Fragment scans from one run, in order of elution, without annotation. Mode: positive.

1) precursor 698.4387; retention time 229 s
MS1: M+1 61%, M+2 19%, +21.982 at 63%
387.240(1000) 595.294(1000) 45.992(250) 59.060(250) 68.022(250)
136.824(250) 165.918(250) 172.056(250) 188.059(250) 206.797(250)

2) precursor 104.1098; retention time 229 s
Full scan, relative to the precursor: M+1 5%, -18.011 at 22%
60.083(1000) 44.052(800) 58.068(800) 104.112(400) 42.923(200)
45.037(200) 59.077(200) 63.010(200) 40.911(171) 41.041(171)

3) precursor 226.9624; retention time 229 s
114.093(1000) 70.069(336) 61.908(224) 72.082(224) 84.086(224)
98.100(224) 103.010(224) 113.003(224) 126.022(224) 157.137(224)

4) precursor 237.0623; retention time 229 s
125.071(1000) 84.048(472) 107.064(354) 56.050(236) 80.049(236)
108.048(236) 126.024(236) 137.031(236) 59.024(118) 75.886(118)

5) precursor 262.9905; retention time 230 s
115.023(1000) 120.086(1000) 70.069(667) 98.979(667) 84.947(333)
101.017(333) 105.003(333) 112.055(333) 116.076(333) 130.893(333)

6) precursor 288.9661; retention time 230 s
100.040(1000) 156.069(724) 60.082(362) 216.958(362) 54.037(181)
57.033(181) 72.045(181) 74.005(181) 91.063(181) 98.979(181)

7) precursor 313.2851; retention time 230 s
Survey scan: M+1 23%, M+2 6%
91.056(1000) 57.073(667) 71.087(667) 136.065(667) 198.981(667)
199.985(667) 313.286(667) 43.054(333) 72.025(333) 81.069(333)

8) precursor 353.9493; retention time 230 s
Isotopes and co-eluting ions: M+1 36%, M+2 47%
59.064(1000) 340.939(1000) 272.003(600) 313.923(600) 341.934(600)
136.062(400) 137.049(400) 285.914(400) 294.000(400) 313.293(400)

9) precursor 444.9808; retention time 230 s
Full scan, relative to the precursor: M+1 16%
312.935(1000) 73.049(328) 106.930(328) 282.926(328) 330.945(328)
342.017(328) 354.935(328) 368.998(328) 384.962(328) 58.022(164)

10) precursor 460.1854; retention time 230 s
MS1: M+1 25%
156.081(1000) 110.073(465) 460.192(310) 71.088(155) 78.061(155)
87.046(155) 104.059(155) 131.070(155) 133.069(155) 244.011(155)

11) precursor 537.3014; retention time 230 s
282.061(1000) 281.066(609) 147.069(457) 415.052(457) 101.013(304)
155.014(304) 299.316(304) 313.276(304) 416.066(304) 475.013(304)

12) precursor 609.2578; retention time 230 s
609.252(1000) 429.186(353) 62.934(88) 217.832(88) 272.794(88)
274.128(88) 281.052(88) 287.175(88) 334.000(88) 401.214(88)

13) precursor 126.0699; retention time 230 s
54.035(1000) 81.046(1000) 113.009(1000) 68.009(500) 84.997(500)
40.905(428) 43.056(428) 44.051(428) 46.906(428) 51.007(428)

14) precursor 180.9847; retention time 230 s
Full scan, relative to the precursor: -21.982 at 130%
98.978(1000) 54.987(69) 71.952(27)

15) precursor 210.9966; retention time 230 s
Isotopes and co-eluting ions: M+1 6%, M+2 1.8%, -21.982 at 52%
98.979(1000) 56.965(972) 100.993(743) 128.990(247) 54.990(58)
71.953(44) 110.977(44) 60.056(29) 84.084(29) 97.996(29)

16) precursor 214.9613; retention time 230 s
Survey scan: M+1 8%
98.979(1000) 154.937(895) 112.925(504) 60.959(378) 100.993(378)
54.987(252) 56.968(252) 61.943(252) 96.000(252) 128.990(252)

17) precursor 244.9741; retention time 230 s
85.030(1000) 142.038(620) 112.055(503) 154.937(415) 113.054(389)
102.971(350) 102.038(322) 86.032(204) 70.069(163) 114.041(122)

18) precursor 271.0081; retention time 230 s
128.990(1000) 152.074(751) 100.991(404) 176.097(277) 134.061(266)
56.966(175) 219.089(175) 150.059(140) 142.038(105) 143.044(105)

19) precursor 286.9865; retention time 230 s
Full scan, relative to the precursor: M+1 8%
154.935(1000) 214.958(922) 198.967(655) 196.946(398) 136.065(318)
172.953(318) 98.978(239) 59.059(159) 128.991(159) 150.057(159)

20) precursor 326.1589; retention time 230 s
194.110(1000) 70.067(28) 124.053(28) 154.949(28) 198.969(28)
213.124(28)

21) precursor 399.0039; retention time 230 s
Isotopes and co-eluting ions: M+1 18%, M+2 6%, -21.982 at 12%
266.960(1000) 316.998(798) 244.971(707) 236.950(631) 308.962(493)
338.983(493) 340.934(493) 226.963(394) 198.969(296) 250.964(296)

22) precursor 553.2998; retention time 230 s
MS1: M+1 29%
155.016(1000) 311.269(707) 237.231(318) 317.071(168) 121.104(112)
219.220(112) 266.958(112) 356.989(112) 399.297(112) 58.007(56)

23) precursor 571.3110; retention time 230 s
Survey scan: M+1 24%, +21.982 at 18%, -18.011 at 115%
311.274(1000) 237.231(165) 155.016(124) 317.076(124) 335.087(124)
312.279(83) 391.253(83) 450.983(83) 474.367(83) 481.004(83)

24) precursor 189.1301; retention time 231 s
98.976(1000) 56.966(722) 54.986(577) 106.968(577) 71.953(433)
86.097(433) 143.122(433) 44.050(289) 58.065(289) 73.032(289)

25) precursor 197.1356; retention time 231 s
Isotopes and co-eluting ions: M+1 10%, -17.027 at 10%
151.128(1000) 82.068(314) 197.135(140) 70.067(98) 84.011(52)
135.033(52) 56.966(35) 70.960(35) 87.013(35) 110.046(35)

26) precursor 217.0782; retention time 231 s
98.976(1000) 84.046(153) 111.048(115) 130.051(115) 151.131(115)
45.037(77) 54.987(77) 83.050(77) 155.071(77) 43.017(38)

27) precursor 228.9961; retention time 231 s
70.067(1000) 116.073(492) 86.099(428) 138.961(304) 183.093(304)
146.921(228) 69.070(152) 84.046(152) 98.976(152) 44.053(76)

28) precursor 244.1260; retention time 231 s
85.032(1000) 112.053(494) 83.050(69) 60.082(30) 101.060(23)
95.026(22)

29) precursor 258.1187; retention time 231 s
126.068(1000) 98.980(750) 155.036(80) 109.043(60) 157.025(40)
170.128(40) 223.983(40)

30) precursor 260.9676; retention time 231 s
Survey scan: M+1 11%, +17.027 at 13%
98.978(1000) 126.071(232) 93.072(154) 99.984(154) 102.974(154)
81.073(77) 82.998(77) 112.052(77) 113.052(77) 130.883(77)

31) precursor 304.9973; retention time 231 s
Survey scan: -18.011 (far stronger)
74.058(1000) 85.030(1000) 46.067(500) 56.963(500) 66.031(500)
71.083(500) 86.097(500) 87.107(500) 98.976(500) 111.020(500)

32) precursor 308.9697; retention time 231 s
59.063(1000) 170.071(108) 191.027(108) 200.068(108) 249.081(108)
42.037(54) 86.095(54) 98.978(54) 104.036(54) 114.060(54)

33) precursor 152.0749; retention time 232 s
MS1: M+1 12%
107.073(1000) 106.066(497) 134.066(228) 135.033(192) 152.074(192)
58.070(77) 59.051(77) 92.052(77) 110.038(77) 43.015(38)

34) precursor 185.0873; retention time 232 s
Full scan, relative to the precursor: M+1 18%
102.968(1000) 84.006(214) 58.980(151) 75.947(113) 112.010(113)
43.018(75) 43.955(75) 56.048(75) 72.081(75) 82.999(75)

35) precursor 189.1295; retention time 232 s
98.978(1000) 86.096(424) 56.964(339) 69.071(255) 106.969(255)
44.051(170) 54.986(170) 58.031(170) 71.953(170) 87.055(170)

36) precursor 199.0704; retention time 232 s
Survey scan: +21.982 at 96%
98.976(1000) 69.038(388) 57.936(311) 126.975(311) 43.021(233)
81.036(233) 85.944(233) 100.077(233) 112.922(233) 41.040(155)

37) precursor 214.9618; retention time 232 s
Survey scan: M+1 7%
98.975(1000) 154.938(871) 60.960(353) 54.019(235) 67.058(235)
74.930(235) 104.990(235) 112.928(235) 53.040(118) 54.988(118)

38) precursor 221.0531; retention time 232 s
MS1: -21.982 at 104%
138.817(1000) 45.005(500) 51.908(500) 53.043(500) 59.049(500)
62.985(500) 76.023(500) 98.978(500) 107.086(500) 121.076(500)

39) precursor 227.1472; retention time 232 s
84.087(1000) 113.001(1000) 70.070(667) 71.048(667) 103.015(667)
112.074(667) 121.063(667) 129.108(667) 42.999(333) 56.052(333)

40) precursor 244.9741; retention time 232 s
85.030(1000) 142.038(720) 86.034(532) 154.938(340) 102.972(216)
102.039(179) 112.053(179) 113.055(179) 70.065(143) 80.054(107)

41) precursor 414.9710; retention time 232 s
256.981(1000) 167.039(667) 214.966(667) 236.949(667) 270.928(667)
282.921(667) 295.015(667) 308.970(667) 86.099(333) 198.951(333)

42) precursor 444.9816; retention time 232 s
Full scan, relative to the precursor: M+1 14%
312.937(1000) 384.968(403) 325.030(268) 330.942(268) 341.019(268)
402.978(268) 137.072(134) 186.142(134) 195.053(134) 214.853(134)

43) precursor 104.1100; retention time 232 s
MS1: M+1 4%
60.082(1000) 58.067(506) 44.051(272) 45.059(204) 104.112(204)
59.075(68) 80.021(68) 97.017(68) 41.924(58) 49.919(58)

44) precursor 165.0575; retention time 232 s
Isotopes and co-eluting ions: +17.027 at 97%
83.000(1000) 111.008(573) 101.012(114) 124.031(40) 121.027(24)

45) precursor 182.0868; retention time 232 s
98.979(1000) 83.000(357) 99.981(329) 119.052(190) 111.007(188)
91.054(146) 101.010(81) 54.990(65) 71.953(65) 136.077(65)

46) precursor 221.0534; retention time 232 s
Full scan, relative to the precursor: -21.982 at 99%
99.984(1000) 111.008(750) 76.025(500) 98.980(500) 134.040(500)
60.047(250) 82.978(250) 91.061(250) 130.077(250) 131.079(250)

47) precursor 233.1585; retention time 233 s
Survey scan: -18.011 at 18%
74.063(1000) 86.100(553) 56.052(240) 57.033(240) 132.103(240)
98.980(160) 127.021(160) 146.033(160) 41.032(80) 44.048(80)

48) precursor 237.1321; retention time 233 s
125.072(1000) 82.017(166) 56.047(83) 59.064(83) 74.064(83)
80.050(83) 86.098(83) 87.052(83) 107.062(83) 108.052(83)

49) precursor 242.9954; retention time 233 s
98.976(1000) 100.974(1000) 120.965(667) 215.041(667) 56.967(333)
82.082(333) 82.885(333) 99.983(333) 117.063(333) 125.065(333)

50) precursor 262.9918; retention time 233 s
70.069(1000) 102.970(1000) 104.992(1000) 120.086(1000) 142.031(1000)
185.093(1000) 232.077(1000) 82.952(500) 101.012(500) 101.953(500)

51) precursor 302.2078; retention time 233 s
99.084(1000) 59.060(800) 69.073(400) 70.069(400) 81.073(400)
84.083(400) 98.978(400) 102.968(400) 112.055(400) 156.969(400)

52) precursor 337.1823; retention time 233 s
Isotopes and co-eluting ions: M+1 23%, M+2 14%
198.098(1000) 216.112(698) 122.074(459) 182.085(160) 112.047(80)
135.008(80) 154.091(80) 42.034(40) 59.062(40) 78.985(40)

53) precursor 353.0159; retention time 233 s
198.985(1000) 198.105(463) 220.961(463) 292.989(463) 180.967(185)
271.012(185) 43.007(93) 59.064(93) 122.071(93) 135.013(93)

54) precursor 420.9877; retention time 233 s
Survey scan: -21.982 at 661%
58.005(1000) 59.064(500) 116.071(500) 135.010(500) 152.076(500)
166.215(500) 198.991(500) 206.038(500) 214.958(500) 227.162(500)

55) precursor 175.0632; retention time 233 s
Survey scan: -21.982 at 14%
70.065(1000) 130.067(274) 58.066(183) 72.084(183) 132.046(183)
157.075(183) 55.021(91) 56.959(91) 59.060(91) 60.041(91)

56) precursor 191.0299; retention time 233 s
61.012(1000) 56.049(663) 104.053(333) 97.077(266) 42.035(200)
125.076(200) 70.051(133) 85.033(133) 87.032(133) 91.056(133)

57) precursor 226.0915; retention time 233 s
110.075(1000) 102.971(217) 79.055(163) 95.063(163) 101.954(163)
93.049(108) 101.015(108) 180.086(108) 43.015(54) 45.044(54)

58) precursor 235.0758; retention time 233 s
143.024(1000) 43.018(500) 56.056(500) 57.057(500) 61.014(500)
82.995(500) 95.075(500) 98.979(500) 110.064(500) 110.891(500)

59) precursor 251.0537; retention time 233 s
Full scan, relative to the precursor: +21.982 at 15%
98.978(1000) 223.983(774) 196.972(452) 131.005(361) 56.050(271)
155.005(271) 102.053(181) 104.053(181) 128.993(181) 59.051(90)

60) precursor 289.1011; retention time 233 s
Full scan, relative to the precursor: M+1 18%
120.086(1000) 98.978(667) 111.008(667) 202.079(667) 230.086(667)
289.105(667) 83.003(333) 100.022(333) 112.025(333) 113.010(333)

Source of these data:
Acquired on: ABI Sciex 6600 TripleTOF
Run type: pooled QC
This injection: sample source: MCF-7 cell; material: Breast cancer cells; treatment: quality control; chromatography: Reversed phase; ACQUITY UPLC BEH Amide (100 x 2.1mm,1.7um)
Project: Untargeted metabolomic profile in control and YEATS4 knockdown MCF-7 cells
